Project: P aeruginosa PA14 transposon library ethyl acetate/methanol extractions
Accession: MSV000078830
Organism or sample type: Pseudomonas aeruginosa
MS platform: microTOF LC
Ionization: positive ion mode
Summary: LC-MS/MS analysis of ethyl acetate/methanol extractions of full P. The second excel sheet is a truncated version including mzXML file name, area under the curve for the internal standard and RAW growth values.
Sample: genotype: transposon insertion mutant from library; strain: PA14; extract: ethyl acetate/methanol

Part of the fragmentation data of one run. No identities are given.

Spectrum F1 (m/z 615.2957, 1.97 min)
597.270(23);466.228(45);370.173(48);369.176(211);358.139(36);
352.163(23);351.166(85);340.143(27);324.148(25);323.166(27);
286.135(30);258.111(25);249.108(47);248.115(87);247.111(999);
244.128(22);240.135(113);229.160(28);227.102(24);222.125(67);
210.090(28);209.089(78);203.101(34);195.111(24);181.097(54);
150.061(74);129.104(103)

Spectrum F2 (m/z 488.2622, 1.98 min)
368.212(69);356.166(83);351.173(75);342.183(117);341.179(555);
324.162(83);310.806(90);309.145(75);302.180(100);268.097(73);
254.121(83);246.137(83);246.057(94);245.131(280);244.129(999);
243.136(98);229.155(413);217.132(453);205.085(77);197.132(90);
186.060(96);182.065(79);171.106(60);164.100(75);160.075(69);
155.122(60);151.053(73);147.078(192);134.066(90);130.052(60);
129.065(65);120.078(92);111.059(65);86.089(75);84.046(117);
70.063(73)

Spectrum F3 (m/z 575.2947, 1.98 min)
429.208(124);428.212(999);410.198(127);377.467(73);357.213(75);
348.184(80);332.152(91);331.157(555);314.130(129);283.090(69);
249.106(73);247.139(127);246.137(133);245.128(504);244.131(220);
243.136(144);234.112(102);231.111(95);230.122(84);228.118(82);
226.119(224);218.134(260);217.136(511);216.093(298);213.121(195);
212.101(162);197.135(80);196.060(64);187.103(140);185.079(67);
171.072(84);154.052(80);127.038(75);120.080(238);100.067(64);
70.064(127)

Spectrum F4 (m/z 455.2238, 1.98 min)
453.676(126);403.666(104);387.477(142);373.995(107);369.166(101);
319.166(107);295.196(89);294.091(79);293.130(85);292.149(89);
246.117(123);245.103(89);244.124(98);243.136(92);230.116(82);
227.099(111);226.118(101);225.115(76);223.068(101);221.088(104);
217.123(104);216.140(76);215.139(999);211.123(126);209.095(123);
197.123(98);185.136(92);183.107(85);181.093(126);175.089(92);
169.132(92);167.086(76);160.075(107);156.076(76);155.108(85);
147.084(117)

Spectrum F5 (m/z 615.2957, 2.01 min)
521.264(72);473.148(40);466.210(44);444.371(48);414.963(40);
407.183(67);387.164(40);386.167(44);376.142(57);370.164(42);
369.176(170);368.163(83);358.141(46);351.162(130);286.142(60);
258.108(70);249.110(86);248.109(84);247.112(999);245.115(40);
241.091(81);240.127(123);230.122(48);229.156(106);222.117(73);
215.133(81);212.099(48);210.101(50);209.094(125);183.151(43);
181.100(138);167.110(43);150.058(70);129.105(113);70.066(48);
52.004(43)

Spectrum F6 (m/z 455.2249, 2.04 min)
438.425(31);400.905(35);396.133(32);392.172(29);388.973(43);
361.674(44);341.230(28);317.189(29);310.189(43);293.131(27);
292.135(57);245.116(115);241.153(44);241.073(33);230.126(59);
227.109(33);223.074(65);216.138(91);215.140(999);213.125(29);
211.139(106);209.095(87);199.061(37);197.128(31);195.081(107);
183.115(36);181.099(27);169.133(80);168.068(25);167.083(51);
140.005(40);102.054(38);86.093(35);85.091(27);84.083(32);
70.067(61)

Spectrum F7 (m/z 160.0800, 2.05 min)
147.107(189);144.077(170);143.069(274);142.064(216);132.077(340);
118.065(817);117.059(999);116.049(477);115.051(170);105.066(255);
95.050(170);91.054(366);78.041(216)

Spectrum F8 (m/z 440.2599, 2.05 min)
385.185(59);355.361(46);328.155(90);327.163(132);326.208(48);
325.188(90);324.840(46);309.145(99);292.138(71);286.169(144);
264.141(45);255.129(45);249.086(51);245.118(53);244.166(51);
240.178(53);235.113(107);230.115(177);229.154(435);214.103(71);
213.093(251);212.104(999);211.145(116);196.061(273);195.076(163);
186.122(45);184.111(215);183.153(229);171.077(107);168.089(46);
167.080(146);149.104(43);125.064(62);116.072(46);86.096(46);
84.061(48)

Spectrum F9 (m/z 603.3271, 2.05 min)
574.815(28);504.246(70);489.233(50);458.264(26);457.232(32);
407.190(28);384.123(26);361.189(46);360.188(97);343.151(33);
342.155(28);327.180(41);326.175(47);275.104(38);263.154(28);
262.130(53);261.117(71);245.134(121);244.129(999);234.134(26);
233.131(84);227.107(78);217.088(31);215.129(29);209.118(31);
203.093(36);198.136(44);197.132(111);169.132(74);155.075(32);
147.077(140);137.079(54);136.079(50);119.050(26);86.093(28);
70.074(32)

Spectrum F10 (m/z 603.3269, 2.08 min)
505.246(21);504.240(43);407.189(79);360.190(62);342.181(29);
332.142(20);326.163(36);261.125(90);246.124(23);245.131(106);
244.129(999);233.132(67);231.107(30);227.100(41);217.085(27);
198.130(44);197.127(146);170.136(25);169.131(52);147.076(140);
136.073(59);130.053(31);70.065(21)

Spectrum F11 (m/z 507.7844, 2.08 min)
491.239(200);476.254(150);475.211(113);474.215(346);473.226(317);
365.185(120);364.185(165);363.175(296);346.156(284);345.166(235);
342.691(118);328.175(146);327.148(118);317.177(96);314.169(783);
296.161(146);274.125(89);266.126(301);263.131(129);261.098(87);
252.154(125);245.078(92);237.117(148);236.117(162);235.120(150);
226.118(134);218.117(113);217.117(999);213.124(155);209.087(169);
200.115(101);191.086(141);181.098(150);155.092(146);110.074(242);
70.063(96)

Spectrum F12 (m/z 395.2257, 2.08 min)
363.175(171);345.165(186);341.135(156);323.154(163);322.172(140);
317.172(125);314.190(190);311.211(125);302.167(129);300.223(129);
294.179(133);287.137(125);286.129(137);267.127(129);266.125(578);
252.164(137);249.104(228);245.112(209);235.124(209);229.150(129);
221.097(224);218.115(182);217.119(680);211.146(148);206.120(156);
199.106(163);196.087(125);181.095(213);155.090(999);147.080(140);
128.068(129);124.053(186);110.071(532);86.099(266);85.046(140);
70.066(201)

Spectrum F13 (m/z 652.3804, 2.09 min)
636.349(27);635.359(65);634.359(86);436.259(31);427.251(40);
419.231(34);391.233(31);340.202(34);339.202(245);323.179(41);
322.178(144);321.194(94);316.174(26);315.173(122);314.171(999);
303.184(22);296.162(92);294.180(21);277.156(22);276.172(87);
268.157(21);229.153(23);226.120(98);217.117(250);211.141(68);
209.091(91);208.109(125);199.100(24);198.120(43);195.111(28);
183.151(44);181.095(105);180.112(33);126.056(24);86.096(43);
70.067(51)

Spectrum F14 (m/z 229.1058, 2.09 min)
227.082(140);221.060(53);212.051(210);200.088(76);199.088(137);
194.066(74);184.066(53);182.097(76);181.097(999);180.950(41);
171.014(66);167.004(56);153.105(51);149.062(56);142.072(91);
126.085(74);125.072(370);110.074(63);97.074(84);84.048(76)

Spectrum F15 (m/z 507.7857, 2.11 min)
491.228(107);476.255(51);475.206(87);474.210(271);473.217(118);
448.256(55);446.212(71);380.196(61);363.174(290);347.147(75);
346.150(201);345.166(154);328.687(88);328.179(164);327.157(54);
317.165(55);314.170(508);302.157(61);266.123(242);250.107(67);
238.123(61);237.116(173);235.120(112);218.123(62);217.117(999);
209.090(80);208.109(126);207.122(62);199.108(60);195.110(58);
191.078(243);181.095(59);180.113(79);155.093(165);110.072(310);
70.066(130)

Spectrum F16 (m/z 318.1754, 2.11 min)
309.190(43);301.166(144);300.170(999);283.105(48);262.057(39);
255.114(133);254.111(56);245.133(80);244.167(213);228.119(70);
227.118(431);217.135(77);203.117(65);200.070(76);181.102(149);
176.095(70);175.132(37);173.130(61);169.078(40);164.073(48);
158.098(62);155.110(41);154.101(84);153.101(77);148.073(35);
147.113(116);144.031(37);142.068(54);135.110(37);130.082(80);
129.102(112);125.074(73);115.085(72);103.093(43);98.061(49);
70.063(119)

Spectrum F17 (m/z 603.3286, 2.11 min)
504.242(41);407.189(81);360.187(46);261.123(78);245.130(96);
244.129(999);233.128(62);227.102(48);197.128(103);169.133(100);
147.076(121);136.076(46)

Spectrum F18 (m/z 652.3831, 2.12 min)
635.370(45);634.356(120);437.251(52);436.251(64);427.251(35);
391.227(25);340.208(50);339.203(172);323.176(31);322.176(119);
321.190(94);316.174(28);315.171(130);314.172(999);296.162(31);
294.181(22);276.171(90);226.117(102);218.117(32);217.119(336);
211.145(40);209.095(41);208.106(139);207.102(29);198.120(38);
183.148(32);181.094(67);180.114(39);70.064(29)

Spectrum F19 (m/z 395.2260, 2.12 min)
346.157(71);339.220(127);334.184(75);328.135(114);314.166(226);
300.140(93);296.168(75);276.165(110);273.046(75);267.118(103);
266.127(999);252.170(69);249.097(375);248.116(75);245.125(241);
235.119(123);226.123(75);223.140(67);221.105(93);218.121(166);
217.120(403);214.083(103);208.107(99);201.108(77);191.080(95);
183.143(112);182.096(75);176.084(101);169.053(93);155.094(256);
148.083(69);120.080(136);111.076(97);110.071(982);72.073(65);
70.064(252)

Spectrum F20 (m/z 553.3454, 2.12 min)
536.283(30);440.251(30);435.200(28);372.136(26);365.696(33);
343.194(53);327.169(98);326.189(27);325.178(30);310.220(30);
267.085(32);254.995(26);245.133(183);244.129(999);241.073(40);
235.083(39);230.111(40);229.156(31);227.103(70);215.129(32);
213.086(43);212.106(202);211.143(344);203.101(26);195.077(47);
184.139(49);183.228(32);183.149(194);169.133(44);167.081(30);
156.084(37);148.077(54);147.076(219);143.122(28);130.052(37);
70.063(65)

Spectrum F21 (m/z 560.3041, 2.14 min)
344.181(30);330.205(29);245.113(41);232.104(27);231.096(420);
218.122(112);217.118(999);211.148(29);204.107(39);203.102(319);
199.109(32);187.063(20);185.095(28);168.070(26);158.083(24);
140.068(36);86.095(35)

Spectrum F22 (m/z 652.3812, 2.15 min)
635.352(36);634.362(123);558.246(27);524.293(40);488.296(33);
436.255(31);428.247(45);427.254(55);419.230(36);391.232(50);
340.202(51);339.201(151);322.174(143);321.192(118);315.173(181);
314.170(999);304.167(31);303.201(36);294.186(39);276.171(129);
245.128(26);231.093(26);226.117(34);218.117(28);217.116(281);
213.121(42);211.139(52);209.102(59);208.104(124);199.113(33);
198.122(59);195.115(27);183.148(58);181.096(122);126.057(25);
86.097(30)

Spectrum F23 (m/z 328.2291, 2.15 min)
323.176(49);321.185(107);311.193(49);282.136(47);261.077(51);
247.118(101);230.157(137);229.154(999);227.130(58);226.127(67);
221.154(65);215.138(447);213.120(226);211.134(90);210.110(47);
209.092(92);208.106(223);207.101(174);204.238(84);200.097(47);
196.104(56);191.026(64);190.033(54);184.155(103);183.145(320);
181.095(49);172.041(51);169.132(144);163.081(47);158.081(65);
141.063(56);118.064(65);116.070(86);98.062(107);86.099(88);
70.066(152)

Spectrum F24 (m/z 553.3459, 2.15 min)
440.260(33);407.267(20);327.162(50);310.213(30);309.141(23);
297.195(20);292.198(31);245.133(87);244.128(999);231.093(22);
230.119(28);229.152(35);227.102(83);213.106(23);212.104(188);
211.143(257);201.126(54);196.057(28);195.074(31);183.147(131);
169.132(36);147.077(129)

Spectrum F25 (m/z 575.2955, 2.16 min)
530.306(130);460.176(91);442.254(104);429.212(176);428.213(999);
370.208(104);369.166(91);343.222(88);342.171(179);334.702(123);
332.163(115);331.161(536);323.167(101);261.125(88);248.111(88);
246.129(130);245.131(250);234.108(202);229.122(195);227.120(144);
226.115(482);223.166(99);218.136(202);217.131(900);216.098(99);
215.143(91);214.093(91);198.120(184);197.128(123);195.121(88);
190.143(85);187.070(93);183.147(173);120.087(104);115.079(115);
70.066(88)

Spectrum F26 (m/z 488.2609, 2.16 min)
471.221(98);444.061(94);358.057(88);346.145(182);342.178(228);
341.180(586);321.140(117);281.120(107);279.131(88);274.142(107);
265.110(91);261.132(146);255.107(88);246.125(101);245.127(296);
244.134(495);243.126(98);240.104(88);233.133(91);227.139(111);
226.117(107);217.128(999);216.127(143);215.138(91);213.124(114);
211.141(124);150.091(107);147.073(244);146.111(91);130.081(104);
121.089(88);120.083(345);102.053(117);99.056(117);86.093(117);
84.047(85)

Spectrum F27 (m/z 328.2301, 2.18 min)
323.187(45);322.161(60);321.189(56);303.200(40);300.211(53);
296.149(50);276.179(45);272.098(43);230.157(101);229.151(999);
216.148(123);215.137(973);213.127(66);211.137(61);211.016(43);
209.110(78);208.104(63);198.127(41);192.028(41);184.158(134);
183.142(277);181.098(141);180.108(149);175.114(75);171.047(41);
169.135(46);160.107(53);140.103(60);124.046(63);120.046(56);
116.072(73);99.068(50);86.099(153);81.071(56);72.084(115);
70.067(201)

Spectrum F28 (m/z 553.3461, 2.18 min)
343.192(42);310.211(33);246.130(23);245.133(110);244.129(999);
229.150(44);227.103(67);212.101(24);211.143(263);197.130(53);
183.146(77);169.133(50);147.075(62);130.048(37);70.066(24)

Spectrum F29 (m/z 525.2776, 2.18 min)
523.202(38);394.156(23);346.168(26);314.172(59);246.140(30);
245.128(82);244.128(999);227.103(115);226.116(35);217.110(26);
213.122(23);211.142(23);198.127(21);169.063(32);163.073(26);
147.074(160);130.049(41);115.087(22);115.016(25);86.097(28)

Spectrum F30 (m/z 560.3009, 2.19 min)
446.266(84);393.125(96);392.173(117);368.994(84);364.113(117);
357.165(117);350.212(119);347.177(102);333.094(93);328.223(93);
323.130(99);314.169(93);310.155(111);246.127(119);245.112(999);
231.096(352);230.154(99);229.166(102);228.118(90);227.091(96);
226.120(143);217.120(734);212.133(99);211.152(96);203.109(163);
191.084(99);187.105(99);181.107(84);169.098(218);168.065(134);
148.090(84);144.069(105);120.081(93);86.099(99);70.069(169);
69.069(90)

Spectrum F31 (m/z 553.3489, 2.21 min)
407.264(21);343.199(29);310.213(36);245.131(85);244.130(999);
227.103(43);212.145(23);211.145(188);197.127(24);183.149(97);
147.076(138);70.065(27)

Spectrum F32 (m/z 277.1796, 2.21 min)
265.209(108);264.203(130);245.135(127);244.126(437);241.152(86);
227.104(211);212.151(173);211.141(867);209.159(89);195.109(95);
194.137(302);184.153(78);183.152(999);179.113(84);169.132(764);
167.143(67);166.131(81);165.143(124);155.162(67);151.123(138);
151.060(92);147.075(316);142.109(111);137.067(86);130.054(281);
127.091(86);123.068(76);122.080(92);121.054(70);117.062(95);
116.085(81);100.054(113);98.060(97);86.097(419);84.046(397);
70.066(707)

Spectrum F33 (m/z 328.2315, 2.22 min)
296.160(36);278.114(22);230.157(34);229.151(156);218.129(22);
216.142(44);215.138(999);215.021(24);213.123(44);209.084(25);
208.110(27);207.109(28);196.095(32);192.028(33);191.035(28);
190.020(21);183.148(125);181.094(22);180.109(23);175.089(21);
174.003(21);169.131(22);167.121(58);136.073(22);86.099(127);
72.078(30);70.066(83)

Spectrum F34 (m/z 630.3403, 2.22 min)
630.335(60);628.347(21);612.281(24);502.297(36);484.255(70);
467.217(21);456.259(34);391.203(128);387.205(88);369.183(51);
360.206(26);352.183(24);347.925(24);341.193(21);340.205(21);
337.190(24);316.183(22);309.187(31);304.170(32);285.131(21);
254.151(22);245.132(201);244.129(999);241.139(21);240.139(83);
231.142(21);227.106(94);222.125(34);213.142(21);198.122(36);
183.099(30);147.074(120);129.104(68);118.085(28);84.082(21);
70.063(21)

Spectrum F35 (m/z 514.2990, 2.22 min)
512.231(42);477.207(48);417.219(54);416.215(140);415.216(999);
397.207(145);384.187(70);383.192(174);369.212(112);356.202(43);
355.198(141);354.142(42);329.752(45);328.151(42);318.161(99);
302.138(116);300.157(54);285.132(98);284.123(975);261.145(102);
256.130(109);254.144(108);244.130(45);243.132(416);230.154(57);
227.099(46);197.127(225);187.071(354);170.140(41);169.132(151);
159.072(69);156.079(77);155.081(572);132.099(42);127.090(91);
98.062(42)

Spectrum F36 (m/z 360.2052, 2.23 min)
327.187(144);325.069(53);309.168(67);289.160(97);275.071(105);
263.145(58);260.141(69);247.106(142);234.126(67);231.229(53);
230.158(269);229.155(999);217.128(153);215.138(55);212.092(69);
204.092(80);203.128(64);202.103(72);201.117(94);196.068(92);
183.135(103);167.086(58);160.027(78);159.093(83);132.095(147);
131.079(75);110.080(83);104.053(430);86.099(180);74.034(64);
70.065(142)

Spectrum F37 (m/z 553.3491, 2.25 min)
343.197(21);310.215(32);245.133(82);244.131(999);227.102(38);
212.145(22);211.144(189);183.149(101);169.135(24);147.077(150)

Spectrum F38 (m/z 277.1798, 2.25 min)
264.208(130);259.094(59);244.132(285);235.123(51);227.099(247);
220.085(65);217.129(63);213.161(51);212.145(137);211.146(359);
208.092(57);198.118(59);197.131(224);194.123(110);193.139(71);
184.156(116);183.148(999);169.134(560);167.144(88);161.069(67);
151.122(106);150.052(57);149.078(63);147.078(559);142.110(137);
137.069(198);132.081(59);130.045(145);127.089(63);116.072(65);
98.058(159);86.098(679);84.046(347);73.088(73);72.084(65);
70.066(418)

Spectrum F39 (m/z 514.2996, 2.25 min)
514.294(99);468.776(33);417.215(40);416.222(110);415.217(772);
401.202(40);397.206(85);384.195(35);383.192(135);369.207(89);
355.193(70);328.150(34);318.164(117);302.133(182);300.154(34);
285.127(90);284.124(999);261.141(53);257.138(44);256.128(131);
254.148(71);245.128(37);244.130(93);243.133(228);229.151(94);
203.102(33);198.119(35);197.128(188);187.072(222);169.133(114);
159.078(105);156.086(55);155.081(472);127.087(69);102.056(42);
70.065(46)

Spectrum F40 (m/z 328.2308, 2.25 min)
313.081(50);305.169(52);290.104(66);287.116(52);280.159(50);
277.180(50);276.173(165);267.127(70);252.174(68);245.128(54);
230.164(44);230.058(44);229.148(251);228.129(46);226.121(62);
223.095(62);216.139(263);215.138(999);211.141(82);210.099(42);
209.105(64);193.090(64);190.035(92);183.139(56);181.052(52);
173.053(62);170.132(62);169.132(50);167.119(70);155.067(50);
148.083(54);136.111(72);130.045(74);118.099(58);86.097(115);
70.068(66)
